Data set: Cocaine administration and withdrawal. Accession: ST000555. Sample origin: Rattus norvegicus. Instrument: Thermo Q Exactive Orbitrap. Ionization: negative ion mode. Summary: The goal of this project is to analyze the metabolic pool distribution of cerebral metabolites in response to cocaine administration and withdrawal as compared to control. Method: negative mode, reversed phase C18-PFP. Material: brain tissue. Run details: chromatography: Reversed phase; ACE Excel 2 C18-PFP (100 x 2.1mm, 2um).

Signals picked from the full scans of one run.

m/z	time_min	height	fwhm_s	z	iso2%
751.6	5.61	1.3e4	8	-	-
889.1	5.61	1.3e4	4	-	-
859.3	5.61	1.2e4	2	-	-
369.2	5.61	1.1e4	4	-	-
964.5	5.61	1.0e4	6	-	-
607.0	5.61	9.9e3	5	-	-
594.7	5.61	9.3e3	2	-	-
900.7	5.61	9.1e3	8	-	-
977.3	5.61	8.6e3	4	-	-
996.8	5.61	8.1e3	4	-	-
512.7	5.61	7.4e3	4	-	-
466.4	5.61	7.4e3	4	-	-
123.0	5.61	6.8e3	3	-	-
135.1	5.61	5.9e3	4	-	-
814.2	5.61	5.9e3	2	-	-
683.0	5.62	2.5e4	9	-	-
774.6	5.62	2.5e4	13	1	-
806.6	5.62	1.8e4	2	-	-
691.5	5.62	1.8e4	6	-	-
633.1	5.62	1.7e4	2	-	-
906.3	5.62	1.6e4	11	1	-
965.1	5.62	1.5e4	4	1	-
632.2	5.62	1.5e4	3	-	-
849.3	5.62	1.4e4	9	-	-
985.5	5.62	1.3e4	2	-	-
579.2	5.62	1.3e4	2	-	-
609.1	5.62	1.1e4	7	-	-
944.9	5.62	1.1e4	3	-	-
975.8	5.62	1.0e4	6	-	-
800.5	5.62	9.8e3	3	-	-
371.2	5.62	7.6e3	6	-	-
221.1	5.62	6.2e3	8	-	-
773.1	5.62	2.3e4	4	-	-
903.4	5.62	2.2e4	5	-	-
591.6	5.62	1.9e4	3	-	-
692.7	5.62	1.6e4	14	-	-
941.7	5.62	1.5e4	3	1	-
930.2	5.62	1.4e4	13	-	-
846.2	5.62	1.4e4	7	-	-
671.3	5.62	1.4e4	5	-	-
704.8	5.62	1.3e4	2	-	-
974.3	5.62	1.2e4	3	-	-
593.4	5.62	9.9e3	3	-	-
610.0	5.62	7.5e3	6	-	-
771.2	5.63	1.6e4	3	-	-
681.5	5.63	1.6e4	2	-	-
915.5	5.63	1.3e4	3	-	-
925.5	5.63	1.2e4	3	-	-
851.8	5.63	1.2e4	2	-	-
678.3	5.63	9.3e3	4	-	-
932.0	5.63	9.0e3	3	-	-
780.5	5.63	8.9e3	5	-	-
937.9	5.63	7.0e3	4	-	-
889.9	5.64	3.1e4	5	-	-
855.5	5.64	2.4e4	5	1	-
923.6	5.64	2.0e4	4	-	-
916.0	5.64	2.0e4	8	-	-
280.4	5.64	1.9e4	12	-	-
693.5	5.64	1.6e4	4	-	-
686.4	5.64	1.4e4	12	-	-
869.2	5.64	1.4e4	4	-	-
776.0	5.64	1.2e4	4	-	-
735.1	5.64	1.1e4	3	-	-
360.5	5.64	9.5e3	11	-	-
726.7	5.64	9.0e3	3	-	-
457.2	5.64	8.3e3	4	-	-
272.9	5.64	5.8e3	5	-	-
473.3	5.65	2.2e4	9	1	-
257.3	5.65	1.7e4	2	-	-
883.5	5.65	1.6e4	9	-	-
794.0	5.65	1.5e4	6	-	-
910.5	5.65	1.5e4	3	-	-
798.0	5.65	1.2e4	8	-	-
498.4	5.65	1.2e4	4	-	-
289.3	5.65	1.1e4	2	-	-
730.5	5.65	9.5e3	3	-	-
670.5	5.65	9.5e3	4	-	-
914.3	5.65	9.2e3	4	-	-
987.1	5.65	7.9e3	4	-	-
548.6	5.65	7.5e3	2	-	-
970.5	5.65	7.5e3	3	-	-
747.4	5.65	7.2e3	9	-	-
757.5	5.65	6.1e3	5	-	-
181.0	5.65	5.8e3	5	-	-
275.2	5.65	2.9e4	2	1	-
219.2	5.65	2.7e4	3	-	-
392.2	5.65	1.6e4	4	-	-
902.0	5.65	1.0e4	3	-	-
669.9	5.65	8.8e3	10	-	-
880.0	5.65	7.9e3	4	-	-
991.7	5.65	7.1e3	3	-	-
306.4	5.65	6.3e3	5	-	-
785.1	5.65	6.1e3	5	-	-
646.6	5.66	2.9e4	28	-	-
295.3	5.66	2.8e4	2	-	-
819.4	5.66	1.9e4	5	-	-
878.2	5.66	1.8e4	4	-	-
846.5	5.66	1.7e4	5	-	-
700.6	5.66	1.7e4	7	-	-
847.5	5.66	1.7e4	4	-	-
644.9	5.66	1.5e4	3	-	-
808.5	5.66	1.4e4	10	-	-
885.6	5.66	1.3e4	3	-	-
956.0	5.66	1.2e4	5	-	-
829.3	5.66	1.1e4	3	-	-
758.6	5.66	1.0e4	3	-	-
995.9	5.66	9.8e3	4	-	-
264.2	5.66	9.3e3	5	-	-
634.2	5.66	8.9e3	3	-	-
945.2	5.66	8.7e3	6	-	-
929.7	5.66	7.7e3	6	-	-
785.5	5.66	7.6e3	16	-	-
963.2	5.66	7.5e3	5	-	-
250.7	5.66	6.4e3	5	-	-
539.4	5.66	6.2e3	6	-	-
467.4	5.66	6.2e3	5	-	-
577.0	5.66	5.9e3	4	-	-
637.7	5.67	3.0e4	3	1	-
690.6	5.67	2.7e4	11	-	-
916.4	5.67	2.5e4	13	-	-
618.2	5.67	1.6e4	3	-	-
719.5	5.67	1.4e4	6	-	-
830.6	5.67	1.4e4	3	-	-
849.8	5.67	1.3e4	4	-	-
644.5	5.67	1.2e4	3	-	-
324.4	5.67	1.1e4	7	-	-
407.3	5.67	9.4e3	6	-	-
528.2	5.67	8.7e3	3	-	-
842.3	5.67	8.2e3	4	-	-
694.7	5.67	7.8e3	3	-	-
606.5	5.67	7.3e3	5	-	-
379.4	5.67	7.0e3	2	-	-
531.5	5.67	6.8e3	6	-	-
585.3	5.67	5.8e3	2	-	-
818.2	5.67	2.3e4	4	-	-
802.1	5.67	1.4e4	6	-	-
617.6	5.67	1.4e4	4	-	-
973.6	5.67	1.4e4	3	-	-
976.6	5.67	1.2e4	3	-	-
393.5	5.67	1.2e4	4	-	-
926.7	5.67	1.1e4	3	1	-
953.9	5.67	9.4e3	9	-	-
733.2	5.67	9.2e3	3	-	-
395.1	5.67	9.0e3	6	-	-
887.4	5.67	9.0e3	3	-	-
942.2	5.67	8.9e3	3	-	-
677.7	5.67	8.3e3	4	-	-
441.3	5.67	8.1e3	6	-	-
969.2	5.67	7.9e3	4	-	-
815.5	5.67	7.3e3	8	-	-
926.1	5.68	1.8e4	2	1	27
807.3	5.68	1.7e4	8	-	-
964.8	5.68	1.7e4	3	-	-
992.9	5.68	1.5e4	6	-	-
881.8	5.68	1.1e4	5	-	-
967.1	5.68	8.3e3	4	-	-
921.3	5.68	7.4e3	2	-	-
960.2	5.68	7.2e3	4	-	-
429.0	5.68	6.2e3	7	-	-
778.4	5.68	6.1e3	6	-	-
593.9	5.69	2.0e4	3	-	-
734.5	5.69	1.9e4	3	-	-
932.6	5.69	1.7e4	1	-	-
580.3	5.69	1.7e4	4	-	-
879.0	5.69	1.4e4	7	-	-
893.4	5.69	1.3e4	2	-	-
498.7	5.69	1.2e4	2	-	-
756.7	5.69	9.8e3	6	-	-
828.8	5.69	8.5e3	7	-	-
767.4	5.69	8.2e3	4	-	-
603.5	5.69	8.2e3	6	-	-
749.4	5.69	7.3e3	2	-	-
943.8	5.70	1.2e4	4	-	-
854.0	5.70	1.1e4	3	-	-
971.4	5.70	9.6e3	3	-	-
865.4	5.70	9.2e3	6	-	-
748.6	5.70	8.6e3	16	-	-
895.9	5.70	8.2e3	8	-	-
868.0	5.70	7.8e3	14	-	-
674.5	5.70	6.8e3	3	-	-
811.7	5.70	6.6e3	3	-	-
995.0	5.70	6.3e3	5	-	-
909.7	5.70	6.1e3	5	-	-
829.6	5.70	1.5e4	4	-	-
336.4	5.70	1.4e4	4	-	-
856.3	5.70	1.3e4	2	-	-
819.0	5.70	1.3e4	2	-	-
807.9	5.70	1.2e4	3	-	-
676.6	5.70	1.2e4	12	-	-
840.3	5.70	1.0e4	4	-	-
394.1	5.70	9.8e3	3	-	-
861.4	5.70	7.4e3	3	-	-
579.6	5.70	7.3e3	2	-	-
145.0	5.70	6.3e3	8	-	-
777.7	5.70	6.1e3	5	-	-
964.4	5.71	1.4e4	3	1	-
972.9	5.71	1.3e4	3	-	-
845.4	5.71	1.2e4	7	-	-
437.5	5.71	1.0e4	3	-	-
847.1	5.71	8.4e3	4	-	-
641.2	5.71	8.1e3	9	-	-
543.7	5.72	2.3e4	2	-	-
339.3	5.72	1.4e4	7	-	-
300.4	5.72	1.4e4	3	-	-
575.6	5.72	1.2e4	2	-	-
553.1	5.72	9.6e3	4	-	-
642.3	5.72	6.4e3	3	-	-
740.7	5.72	6.1e3	12	-	-
610.3	5.72	6.0e3	3	-	-
899.7	5.72	6.0e3	7	-	-
536.4	5.72	2.9e4	2	-	-
979.3	5.72	2.8e4	3	1	-
959.2	5.72	1.5e4	3	-	-
583.3	5.72	1.4e4	2	-	-
629.8	5.72	1.1e4	4	-	-
667.1	5.72	1.1e4	2	-	-
500.3	5.72	1.1e4	2	-	-
335.5	5.72	9.9e3	3	-	-
671.7	5.72	9.1e3	4	1	-
326.5	5.72	8.8e3	17	-	-
679.2	5.72	8.6e3	9	-	-
721.7	5.72	8.6e3	6	-	-
407.2	5.72	8.5e3	2	-	-
897.7	5.72	8.3e3	5	-	-
337.4	5.72	7.8e3	3	-	-
438.6	5.72	6.3e3	3	-	-
587.5	5.72	6.0e3	12	-	-
251.2	5.73	1.3e4	6	-	-
772.8	5.73	1.2e4	3	-	-
813.8	5.73	9.8e3	6	-	-
348.4	5.73	9.5e3	2	-	-
625.6	5.73	8.9e3	4	-	-
598.0	5.73	8.5e3	3	-	-
803.1	5.73	8.2e3	3	-	-
827.2	5.73	7.3e3	6	-	-
702.3	5.73	7.2e3	4	-	-
616.7	5.73	7.1e3	5	-	-
781.3	5.73	7.0e3	6	-	-
349.3	5.73	6.1e3	7	-	-
933.5	5.74	8.6e3	3	-	-
123.0	5.74	7.1e3	9	-	-
577.7	5.74	6.8e3	6	-	-
735.5	5.74	6.3e3	3	-	-
496.4	5.75	2.5e4	3	1	-
940.1	5.75	1.4e4	5	-	-
675.0	5.75	1.2e4	2	-	-
996.2	5.75	9.2e3	3	-	-
800.7	5.75	7.8e3	5	-	-
920.1	5.75	7.0e3	3	-	-
825.5	5.75	5.9e3	3	-	-
837.2	5.75	1.7e4	7	-	-
743.7	5.75	1.2e4	4	-	-
850.6	5.75	1.0e4	2	-	-
792.5	5.75	8.8e3	4	-	-
730.7	5.75	7.9e3	4	-	-
870.1	5.75	7.6e3	3	-	-
867.3	5.75	6.8e3	7	-	-
591.6	5.75	5.8e3	12	-	-
859.5	5.76	3.0e4	6	1	-
685.7	5.76	1.4e4	4	1	-
929.0	5.76	1.3e4	3	-	-
400.6	5.76	1.1e4	5	-	-
550.4	5.76	8.9e3	9	-	-
965.2	5.76	8.9e3	6	-	-
936.6	5.76	8.1e3	6	-	-
810.4	5.76	7.9e3	6	-	-
865.3	5.76	7.0e3	2	-	-
853.4	5.76	6.2e3	4	-	-
999.8	5.76	6.1e3	2	-	-
315.2	5.77	3.5e4	3	1	-
406.8	5.77	3.2e4	4	-	-
375.2	5.77	2.7e4	3	-	-
796.5	5.77	2.4e4	3	-	-
731.7	5.77	1.6e4	5	-	-
374.5	5.77	1.5e4	3	-	-
699.6	5.77	1.5e4	4	-	-
677.8	5.77	1.4e4	2	-	-
635.7	5.77	1.4e4	2	-	-
643.5	5.77	1.3e4	5	-	-
492.5	5.77	1.2e4	2	-	-
848.8	5.77	1.1e4	5	-	-
961.9	5.77	1.1e4	4	-	-
419.5	5.77	1.1e4	3	-	-
502.4	5.77	1.0e4	4	-	-
986.6	5.77	9.8e3	3	-	-
843.0	5.77	8.6e3	3	-	-
554.2	5.77	8.6e3	2	-	-
707.7	5.77	8.1e3	3	-	-
493.4	5.77	7.8e3	11	-	-
383.4	5.77	7.7e3	3	-	-
706.8	5.77	7.7e3	7	-	-
161.0	5.77	6.5e3	10	-	-
460.4	5.78	2.3e4	4	-	-
916.3	5.78	2.2e4	17	-	-
877.7	5.78	1.9e4	10	1	-
790.6	5.78	1.9e4	13	-	-
601.4	5.78	1.7e4	7	1	-
703.4	5.78	1.7e4	6	-	-
700.6	5.78	1.7e4	3	-	-
593.3	5.78	1.5e4	4	-	-
836.4	5.78	1.5e4	12	1	-
664.9	5.78	1.4e4	2	-	-
421.4	5.78	1.4e4	8	-	-
924.0	5.78	1.3e4	3	-	-
239.2	5.78	1.2e4	3	-	-
634.7	5.78	1.2e4	13	-	-
399.2	5.78	1.2e4	5	-	-
323.4	5.78	1.1e4	4	-	-
887.2	5.78	1.1e4	3	-	-
674.7	5.78	1.1e4	11	-	-
988.2	5.78	1.0e4	3	-	-
434.5	5.78	9.6e3	4	-	-
552.6	5.78	8.7e3	11	-	-
976.2	5.78	8.5e3	5	-	-
838.6	5.78	7.9e3	4	-	-
722.0	5.78	7.6e3	4	-	-
727.6	5.78	7.4e3	6	-	-
328.5	5.78	7.0e3	3	-	-
724.2	5.78	6.7e3	5	-	-
422.4	5.78	6.7e3	9	-	-
555.6	5.78	6.7e3	7	-	-
995.8	5.78	6.5e3	3	-	-
921.0	5.78	6.1e3	5	-	-
265.1	5.78	6.0e3	5	-	-
963.3	5.78	5.9e3	5	-	-
712.5	5.78	2.3e4	10	1	-
670.7	5.78	2.0e4	5	-	-
501.4	5.78	1.6e4	4	-	-
418.5	5.78	1.5e4	4	-	-
840.6	5.78	1.3e4	4	-	-
857.7	5.78	1.2e4	5	-	-
651.2	5.78	1.1e4	3	-	-
915.3	5.78	1.1e4	7	-	-
948.0	5.78	9.5e3	7	-	-
885.1	5.78	9.5e3	3	-	-
143.1	5.78	8.9e3	6	-	-
694.3	5.78	8.5e3	3	-	-
761.6	5.79	2.1e4	18	-	-
846.0	5.79	2.0e4	11	-	-
918.3	5.79	1.9e4	6	-	-
656.5	5.79	1.6e4	4	-	-
396.9	5.79	1.5e4	3	-	-
607.1	5.79	1.4e4	2	-	-
720.7	5.79	1.3e4	6	-	-
708.8	5.79	1.3e4	4	-	-
847.9	5.79	1.2e4	3	-	-
841.0	5.79	1.1e4	6	1	-
824.8	5.79	1.1e4	4	-	-
908.5	5.79	1.0e4	3	-	-
535.5	5.79	1.0e4	6	-	-
942.5	5.79	9.6e3	9	-	-
672.2	5.79	8.8e3	8	-	-
977.2	5.79	8.6e3	6	-	-
884.5	5.79	8.6e3	3	-	-
809.1	5.79	8.4e3	6	-	-
778.8	5.79	8.2e3	4	-	-
787.9	5.79	6.7e3	3	-	-
784.4	5.79	5.9e3	3	-	-
394.1	5.80	1.8e4	4	-	-
401.1	5.80	1.5e4	2	-	-
944.3	5.80	1.3e4	3	-	-
864.8	5.80	1.2e4	3	-	-
956.0	5.80	1.1e4	3	-	-
461.4	5.80	1.1e4	6	-	-
605.5	5.80	9.8e3	3	-	-
931.8	5.80	9.7e3	3	-	-
823.5	5.80	9.2e3	8	-	-
990.6	5.80	8.7e3	6	-	-
609.7	5.80	6.5e3	6	-	-
834.6	5.80	3.1e4	7	-	-
637.1	5.80	2.0e4	7	-	-
693.1	5.80	1.9e4	3	-	-
392.4	5.80	1.7e4	3	-	-
630.1	5.80	1.7e4	2	-	-
677.5	5.80	1.5e4	4	-	-
882.5	5.80	1.5e4	7	1	-
802.8	5.80	1.5e4	3	-	-
913.5	5.80	1.3e4	3	1	-
300.7	5.80	1.3e4	3	-	-
922.2	5.80	1.1e4	15	-	-
199.1	5.80	1.1e4	9	-	-
951.4	5.80	1.0e4	6	-	-
953.0	5.80	9.9e3	4	-	-
935.9	5.80	9.7e3	6	-	-
383.1	5.80	9.1e3	5	-	-
880.3	5.80	8.5e3	4	-	-
967.0	5.80	8.0e3	6	-	-
250.6	5.80	8.0e3	3	-	-
937.3	5.80	7.7e3	4	-	-
592.3	5.80	7.4e3	5	-	-
994.8	5.80	7.0e3	4	-	-
287.2	5.80	6.2e3	3	-	-
751.7	5.80	5.8e3	5	-	-
647.7	5.81	1.8e4	6	-	-
732.7	5.81	1.7e4	10	-	-
648.6	5.81	1.3e4	12	-	-
437.4	5.81	1.2e4	4	-	-
443.5	5.81	1.1e4	9	-	-
962.6	5.81	1.1e4	4	1	-
314.4	5.81	1.0e4	2	-	-
